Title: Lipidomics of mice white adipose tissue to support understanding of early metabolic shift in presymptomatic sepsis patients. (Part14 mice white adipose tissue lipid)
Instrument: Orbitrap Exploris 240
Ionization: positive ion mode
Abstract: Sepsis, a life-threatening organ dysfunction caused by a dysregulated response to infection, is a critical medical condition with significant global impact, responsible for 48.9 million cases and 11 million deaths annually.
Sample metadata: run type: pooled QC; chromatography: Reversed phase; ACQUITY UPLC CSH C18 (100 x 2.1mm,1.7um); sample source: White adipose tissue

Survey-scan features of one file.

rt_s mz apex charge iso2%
856 758.629 3.5e6 1 -
856 1273.257 1.6e6 - -
856 774.660 1.3e6 - -
856 788.677 1.2e6 - -
856 1354.253 1.0e6 - -
856 1254.332 6.4e5 - -
856 746.629 6.2e6 1 -
856 751.586 2.7e6 1 -
856 894.695 1.9e6 1 -
856 1084.305 1.4e6 1 102
856 767.560 1.4e6 - -
856 802.691 1.3e6 1 -
856 778.589 1.3e6 - -
856 1448.379 8.2e5 - -
856 1063.271 7.5e5 - -
856 1242.079 6.9e5 - -
857 1121.240 7.6e6 1 20
857 1112.339 4.1e6 1 -
857 1100.327 1.9e6 - -
857 1099.327 1.6e6 - -
857 1145.274 1.5e6 - -
857 1158.290 1.2e6 - -
857 716.640 1.1e6 - -
857 1342.334 1.1e6 - -
857 1098.321 9.4e5 - -
857 1161.277 8.4e5 1 -
857 777.233 7.7e5 - -
858 640.588 4.9e6 1 -
858 645.543 3.7e6 1 -
858 1141.367 1.8e6 - -
858 268.978 1.8e6 - -
858 924.270 1.2e6 - -
858 661.516 1.1e6 - -
858 768.629 8.5e5 - -
858 279.093 7.4e5 - -
858 308.026 6.2e5 - -
858 1269.339 6.0e5 - -
858 1156.394 6.7e6 1 83
858 227.448 4.9e6 - -
858 666.603 4.7e6 1 12
858 1115.194 4.2e6 3 -
858 1116.514 4.2e6 1 -
858 671.559 3.8e6 1 -
858 1115.483 3.8e6 1 -
858 1037.272 3.1e6 1 86
858 359.029 3.1e6 - -
858 299.062 3.0e6 - -
858 1155.382 3.0e6 - -
858 1115.226 2.8e6 - -
858 355.070 2.7e6 1 -
858 227.454 1.8e6 - -
858 1115.561 1.5e6 - -
858 429.089 1.3e6 - -
858 415.037 1.0e6 - -
858 278.593 9.6e5 - -
858 721.594 9.4e5 - -
858 548.504 8.6e5 - -
858 278.843 7.9e5 - -
858 605.551 6.6e5 - -
859 1341.329 1.0e6 - -
859 779.594 8.9e5 - -
859 687.533 6.9e5 - -
859 851.252 6.9e5 - -
859 943.351 6.7e5 - -
860 1187.359 7.3e6 - -
860 1186.358 6.0e6 - -
860 1010.322 2.5e6 - -
860 950.286 2.1e6 1 92
860 1339.381 1.3e6 - -
860 1194.254 6.9e5 - -
860 942.349 6.5e5 - -
860 1280.305 3.7e6 1 -
860 666.640 3.5e6 1 -
860 1011.325 2.7e6 1 59
860 688.622 1.6e6 1 -
860 1144.272 1.5e6 - -
860 1146.265 1.2e6 1 -
860 1159.288 1.2e6 - -
860 1368.272 1.0e6 - -
860 1178.300 6.7e5 - -
861 1371.270 1.0e6 - -
862 630.618 2.5e6 1 -
862 1100.306 1.1e6 1 66
862 1482.240 7.8e5 - -
862 640.624 6.1e5 - -
862 670.611 5.5e6 1 12
862 772.274 2.9e6 1 54
862 721.718 2.1e6 1 -
862 870.695 2.1e6 1 22
862 1355.254 1.3e6 - -
862 1374.362 7.4e5 - -
862 686.585 7.1e5 - -
863 678.640 3.1e6 1 17
863 1476.242 2.3e6 1 -
863 700.622 2.1e6 1 -
863 812.698 2.0e6 1 -
863 660.629 1.2e6 1 -
863 688.588 8.9e5 1 -
863 1280.375 7.7e5 1 108
864 892.244 6.5e6 1 73
864 622.614 2.9e6 1 -
864 720.614 2.1e6 1 16
864 644.596 1.9e6 1 -
864 1369.271 1.2e6 - -
864 834.679 1.2e6 1 -
864 604.603 1.1e6 - -
864 725.569 9.9e5 1 -
864 695.702 8.5e5 1 -
864 697.575 6.6e5 - -
864 776.677 6.5e5 - -
864 656.583 5.7e5 - -
864 1480.241 2.3e6 1 -
864 1177.211 1.7e6 1 -
864 1232.274 1.5e6 1 92
864 1307.402 1.5e6 1 72
864 990.408 1.1e6 - -
864 966.317 1.1e6 1 62
864 674.606 1.1e6 1 -
864 692.620 1.1e6 1 -
864 1306.401 9.9e5 - -
864 1180.208 7.3e5 1 -
864 634.614 6.7e5 - -
865 1271.259 6.7e6 1 -
865 1388.289 1.8e6 - -
865 817.716 1.4e6 1 -
865 652.624 1.3e6 1 -
865 1333.224 1.3e6 - -
865 992.408 8.9e5 - -
865 1250.330 8.7e5 1 62
865 709.617 7.7e5 - -
865 764.676 7.0e5 - -
865 1274.257 6.9e5 - -
866 1263.356 6.4e6 1 65
866 906.260 6.4e6 1 80
866 1262.355 4.7e6 - -
866 1257.439 1.2e6 1 -
866 776.232 8.9e5 - -
866 1354.346 2.1e6 - -
866 1126.389 1.3e6 1 -
866 1112.342 1.2e6 1 -
866 415.037 9.4e5 - -
866 225.043 8.6e5 - -
867 1389.309 7.5e6 1 -
867 1368.164 5.6e6 - -
867 1368.604 5.2e6 - -
867 1334.345 3.7e6 1 81
867 359.028 3.0e6 1 -
867 1395.398 3.0e6 - -
867 1409.408 3.0e6 - -
867 1369.103 2.9e6 2 -
867 1355.358 2.9e6 - -
867 1333.347 2.6e6 - -
867 299.062 2.5e6 - -
867 1353.360 2.4e6 - -
867 268.979 2.2e6 - -
867 285.010 1.9e6 - -
867 1394.400 1.6e6 - -
867 1383.396 1.5e6 1 57
867 1128.389 1.5e6 1 -
867 342.470 1.2e6 - -
867 342.103 1.2e6 - -
867 342.720 1.1e6 - -
867 1175.319 1.1e6 - -
867 1439.460 1.0e6 1 98
867 342.603 9.7e5 - -
867 1421.387 9.0e5 - -
867 342.852 8.0e5 - -
867 342.090 7.5e5 - -
867 308.026 7.3e5 - -
867 1340.337 7.1e5 - -
867 927.270 6.6e5 - -
867 778.231 5.9e5 - -
867 355.070 2.9e6 1 27
867 1369.666 2.5e6 1 -
867 203.086 2.2e6 - -
867 429.089 1.4e6 - -
867 342.353 9.9e5 - -
867 1382.396 9.6e5 - -
867 638.656 8.8e5 - -
867 445.120 8.7e5 - -
867 343.102 7.3e5 - -
867 343.089 7.2e5 - -
867 342.340 7.2e5 - -
867 1419.383 6.6e5 1 -
867 342.589 6.2e5 - -
868 1387.289 3.5e6 - -
868 1361.308 1.8e6 - -
868 951.287 1.6e6 1 38
868 950.287 1.5e6 - -
868 678.604 8.1e5 - -
868 652.588 6.8e5 - -
869 1100.213 2.3e6 1 76
869 670.611 1.0e6 - -
869 829.717 8.7e5 1 -
869 1472.340 1.8e6 1 -
869 648.605 1.5e6 1 -
869 926.269 7.1e5 - -
869 858.695 6.6e5 - -
870 1475.339 2.3e6 - -
870 1190.263 1.0e6 - -
